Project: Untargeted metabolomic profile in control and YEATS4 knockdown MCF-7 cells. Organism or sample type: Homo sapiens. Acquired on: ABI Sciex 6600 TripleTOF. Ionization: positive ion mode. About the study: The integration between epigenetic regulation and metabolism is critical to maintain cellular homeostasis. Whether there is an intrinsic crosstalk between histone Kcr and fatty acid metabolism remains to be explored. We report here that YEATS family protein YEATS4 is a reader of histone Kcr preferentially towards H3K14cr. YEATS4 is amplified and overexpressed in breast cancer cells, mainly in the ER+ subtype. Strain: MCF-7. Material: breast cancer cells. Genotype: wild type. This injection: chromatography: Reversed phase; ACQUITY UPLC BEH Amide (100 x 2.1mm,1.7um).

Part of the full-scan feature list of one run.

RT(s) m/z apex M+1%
406 191.073 3.1e3 -
406 119.039 2.9e3 -
406 245.069 2.4e3 -
406 690.129 1.2e3 -
406 668.052 1.2e3 -
406 1029.160 5.0e3 38
406 572.092 3.6e3 -
406 915.211 2.8e3 41
406 798.186 2.4e3 -
406 741.160 2.0e3 39
406 1156.125 1.6e3 -
406 292.994 1.6e3 -
407 811.205 1.1e4 37
407 325.056 9.8e3 9
407 826.074 8.9e3 -
407 610.272 4.0e3 -
407 213.024 2.4e3 -
407 1050.084 2.2e3 50
407 227.076 1.6e3 -
407 274.982 1.5e3 -
407 203.476 1.3e3 -
407 137.642 1.2e3 -
407 69.036 1.2e3 -
408 127.043 6.3e3 -
408 109.032 4.9e3 -
408 97.031 4.3e3 -
408 81.036 1.7e3 -
408 98.063 7.9e3 -
408 427.010 5.7e3 -
408 108.048 4.8e3 -
408 1034.120 4.2e3 34
408 831.029 4.0e3 -
408 80.051 2.5e3 -
408 491.265 1.3e3 -
409 83.012 2.5e3 -
409 551.172 2.4e3 -
409 752.102 2.1e3 49
409 245.066 1.8e3 -
409 616.100 1.4e3 -
409 343.175 1.4e3 -
409 978.181 1.3e3 -
409 226.076 1.3e3 -
409 365.128 1.2e3 -
409 1068.164 6.8e3 -
409 279.169 4.9e3 -
409 655.102 4.3e3 -
409 488.255 3.8e3 -
409 380.137 3.7e3 20
409 248.106 2.1e3 -
409 652.075 2.0e3 -
409 339.155 2.0e3 -
409 266.099 1.6e3 -
409 304.073 1.5e3 -
409 527.303 1.4e3 -
409 432.189 1.4e3 -
409 858.835 1.3e3 115
409 260.123 1.2e3 -
409 914.835 1.2e3 -
410 173.027 8.3e3 -
410 307.091 3.1e3 -
410 380.140 2.9e3 26
410 747.369 2.8e3 -
410 471.250 2.7e3 -
410 949.523 1.6e3 -
410 291.076 1.5e3 -
410 544.259 1.3e3 -
410 740.910 1.2e3 -
410 836.171 1.2e3 -
410 441.186 1.2e3 -
411 683.120 9.2e3 20
411 1011.224 8.8e3 43
411 1006.705 4.6e3 74
411 724.113 4.1e3 35
411 662.102 4.0e3 34
411 1014.689 3.7e3 -
411 334.079 3.1e3 -
411 317.204 2.9e3 -
411 825.426 2.1e3 -
411 645.330 2.0e3 -
411 529.082 1.6e3 -
411 413.232 1.3e3 -
411 768.414 1.3e3 -
411 679.156 1.2e3 -
411 564.072 7.5e3 -
411 702.101 4.2e3 27
411 668.147 4.0e3 -
411 949.025 3.2e3 -
411 734.334 3.2e3 62
411 948.770 2.7e3 -
411 311.193 2.6e3 -
411 619.284 2.5e3 28
411 412.154 2.2e3 -
411 80.975 1.8e3 -
411 408.125 1.7e3 -
411 948.520 1.7e3 -
411 690.141 1.6e3 36
411 1033.205 1.5e3 64
411 373.233 1.5e3 -
411 323.116 1.4e3 -
411 587.145 1.3e3 -
411 206.096 1.2e3 -
411 1025.676 1.2e3 112
412 580.040 8.6e3 28
412 768.123 6.0e3 62
412 675.130 5.3e3 52
412 416.241 4.2e3 -
412 397.181 3.7e3 -
412 133.065 3.6e3 -
412 444.109 2.4e3 -
412 767.127 2.3e3 -
412 659.867 2.2e3 76
412 622.091 2.0e3 -
412 561.326 1.9e3 -
412 1017.697 1.8e3 99
412 492.209 1.6e3 -
412 250.103 1.6e3 -
412 192.039 1.5e3 -
412 858.144 1.5e3 -
412 517.292 1.4e3 -
412 573.236 1.4e3 -
412 873.422 1.3e3 66
412 668.641 1.3e3 -
412 769.629 1.2e3 -
412 686.626 1.2e3 -
413 801.480 6.3e3 -
413 358.136 5.8e3 25
413 568.208 3.7e3 26
413 185.083 2.8e3 -
413 357.070 2.6e3 -
413 347.180 2.6e3 -
413 374.110 2.0e3 -
413 399.162 2.0e3 -
413 95.063 1.9e3 -
413 554.146 1.8e3 -
413 195.010 1.8e3 -
413 318.138 1.4e3 -
413 365.150 1.4e3 38
413 181.050 1.3e3 -
413 218.158 5.0e3 -
413 225.215 3.8e3 -
413 371.330 2.7e3 -
413 404.230 2.5e3 -
413 694.114 1.3e3 -
413 531.157 1.2e3 -
414 330.085 9.4e3 14
414 456.227 2.7e3 -
414 346.060 2.5e3 -
414 248.170 2.4e3 -
414 756.421 2.4e3 72
414 609.118 1.6e3 -
414 237.205 1.6e3 -
414 953.005 1.6e3 -
414 385.144 1.6e3 -
414 361.081 1.4e3 -
414 244.174 1.4e3 -
414 586.354 1.4e3 -
414 273.130 1.4e3 -
414 188.182 1.3e3 -
414 419.206 1.2e3 -
415 460.259 9.5e3 -
415 874.487 5.0e3 43
415 83.062 4.4e3 -
415 448.233 3.6e3 25
415 437.744 3.6e3 52
415 150.032 1.6e3 -
415 1010.171 1.3e3 -
415 572.302 1.2e3 -
416 213.024 1.0e4 -
417 194.039 9.5e3 -
417 347.038 8.3e3 -
417 519.147 7.3e3 21
417 536.100 6.4e3 -
417 875.189 6.1e3 33
417 97.031 5.9e3 -
417 315.071 5.3e3 -
417 195.023 4.7e3 -
417 558.084 4.5e3 -
417 445.078 4.3e3 -
417 180.093 4.2e3 -
417 619.099 4.1e3 29
417 649.105 3.2e3 29
417 214.054 2.9e3 -
417 90.057 2.9e3 -
417 821.138 2.0e3 123
417 897.168 1.6e3 -
417 268.114 1.6e3 -
417 671.089 1.3e3 -
417 390.213 1.3e3 -
417 341.109 1.2e3 -
417 112.054 1.0e4 -
417 511.117 5.6e3 18
417 378.088 3.6e3 -
417 637.161 3.0e3 -
417 227.074 1.7e3 -
417 303.189 1.7e3 -
417 261.163 1.5e3 -
417 502.270 1.4e3 -
417 779.204 1.4e3 -
418 538.137 9.2e3 16
418 287.098 9.0e3 -
